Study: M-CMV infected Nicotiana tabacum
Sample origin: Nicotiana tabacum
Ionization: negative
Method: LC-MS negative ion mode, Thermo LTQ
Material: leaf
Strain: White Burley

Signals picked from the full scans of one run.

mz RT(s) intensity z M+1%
368.2 130 5.4e2 - -
381.3 130 5.4e2 - -
625.3 130 4.2e3 - -
647.3 130 4.0e3 - -
292.2 130 2.7e3 - -
271.1 130 2.4e3 1 23
321.3 130 2.0e3 - -
669.4 130 8.5e2 - -
739.3 130 7.8e2 - -
479.2 130 7.6e2 - -
447.3 130 7.4e2 - -
477.3 130 7.3e2 - -
485.3 130 7.3e2 - -
858.5 130 6.7e2 - -
686.5 130 5.9e2 1 39
564.4 130 5.8e2 - -
521.2 130 5.6e2 - -
438.2 131 3.7e3 - -
432.3 131 1.6e3 1 43
220.2 131 1.5e3 - -
410.0 131 1.3e3 - -
412.2 131 1.2e3 1 39
293.2 131 1.2e3 - -
392.1 131 6.3e2 - -
278.2 131 6.2e2 - -
894.3 131 6.1e2 - -
550.3 131 6.1e2 - -
396.2 131 5.3e2 - -
231.1 131 2.2e3 - -
403.1 131 1.1e3 - -
339.2 131 7.2e2 - -
434.3 131 6.4e2 - -
451.1 132 9.2e2 - -
314.3 132 8.7e2 - -
245.1 132 4.4e3 - -
612.0 132 4.2e3 1 31
289.0 132 3.9e3 1 16
386.3 132 1.3e3 - -
373.0 132 1.0e3 - -
429.1 132 5.3e2 - -
